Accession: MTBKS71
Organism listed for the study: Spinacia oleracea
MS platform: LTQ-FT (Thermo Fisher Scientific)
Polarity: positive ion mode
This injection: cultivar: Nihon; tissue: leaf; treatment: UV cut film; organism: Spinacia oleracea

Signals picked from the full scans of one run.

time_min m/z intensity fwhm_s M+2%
34.39 921.421 1.1e4 25 -
34.39 394.906 1.1e4 17 -
34.39 1382.093 1.1e4 56 -
34.39 425.283 9.7e3 12 -
34.39 615.405 8.7e3 152 -
34.39 368.579 8.7e3 10 -
34.43 308.001 1.6e4 21 -
34.43 502.605 1.2e4 12 -
34.43 1105.694 1.1e4 31 -
34.43 460.722 1.0e4 25 -
34.49 691.092 1.4e4 17 -
34.49 394.915 8.8e3 21 -
34.49 425.292 8.8e3 10 -
34.52 460.715 9.0e3 44 -
34.59 470.358 8.6e3 56 -
34.59 382.030 7.5e3 19 -
34.62 308.001 1.3e4 12 -
34.65 309.998 1.3e4 34 -
34.65 789.802 1.2e4 12 -
34.65 921.432 8.6e3 15 -
34.68 856.455 2.7e4 10 -
34.68 677.376 1.2e4 14 -
34.68 502.612 1.1e4 6 -
34.68 394.910 1.0e4 27 -
34.68 425.287 1.0e4 17 -
34.72 425.273 1.1e4 32 -
34.72 368.572 8.7e3 36 -
34.72 842.419 8.1e3 25 -
34.75 789.756 8.6e3 10 -
34.81 614.281 1.7e4 35 -
34.81 1105.679 1.0e4 25 -
34.84 308.001 1.5e4 27 -
34.87 490.294 7.8e3 9 -
34.91 607.266 9.0e3 125 -
34.91 394.888 7.7e3 23 -
34.94 1237.692 2.8e4 11 -
34.94 350.117 2.5e4 44 -
34.97 614.262 1.4e4 25 -
34.97 789.765 1.3e4 32 -
34.97 381.036 1.3e4 159 -
34.97 460.707 9.6e3 21 -
34.97 378.030 7.9e3 53 -
34.97 460.701 7.5e3 17 -
35.00 1105.705 9.7e3 15 -
35.03 614.270 1.6e4 34 -
35.03 552.840 1.4e4 13 -
35.03 425.266 1.1e4 25 -
35.03 394.891 1.1e4 21 -
35.03 368.563 7.7e3 19 -
35.07 691.081 1.8e4 17 -
35.07 552.870 1.4e4 17 -
35.07 789.802 1.4e4 10 -
35.07 425.286 1.0e4 17 -
35.07 681.146 8.5e3 11 -
35.10 541.617 8.2e3 25 -
35.13 236.184 2.3e4 27 -
35.13 1105.654 1.1e4 27 -
35.13 921.387 1.0e4 53 -
35.13 382.030 7.8e3 44 -
35.16 460.709 7.7e3 11 -
35.19 309.998 1.5e4 21 -
35.19 789.784 1.3e4 50 -
35.19 502.594 7.9e3 11 -
35.22 350.117 2.8e4 38 -
35.22 691.050 1.8e4 32 -
35.22 502.584 1.1e4 11 -
35.25 541.615 9.9e3 66 -
35.28 592.334 1.1e4 9 -
35.35 691.075 1.8e4 23 -
35.35 309.998 1.6e4 24 -
35.41 541.282 2.5e4 39 -
35.41 478.293 9.9e3 24 -
35.44 490.293 2.2e4 11 -
35.44 614.294 1.4e4 15 -
35.44 552.866 1.1e4 21 -
35.47 236.184 2.1e4 15 -
35.47 617.421 1.4e4 11 -
35.47 376.033 7.8e3 43 -
35.50 614.304 1.6e4 11 -
35.50 308.001 1.4e4 15 -
35.50 552.873 1.4e4 15 -
35.50 551.854 1.2e4 92 -
35.50 425.288 9.9e3 15 -
35.50 502.611 9.3e3 15 -
35.50 394.913 9.0e3 11 -
35.50 460.729 8.8e3 11 -
35.57 789.789 1.5e4 38 -
35.57 921.420 1.0e4 22 -
35.57 651.360 1.0e4 11 -
35.57 382.030 7.8e3 21 -
35.69 378.030 8.6e3 19 -
35.72 350.117 2.6e4 56 -
35.72 691.063 1.9e4 21 -
35.72 614.280 1.7e4 32 -
35.72 308.001 1.6e4 19 -
35.72 552.853 1.5e4 26 -
35.72 368.571 8.5e3 22 -
35.75 236.184 2.2e4 17 -
35.75 614.269 1.3e4 21 -
35.75 394.898 1.2e4 28 -
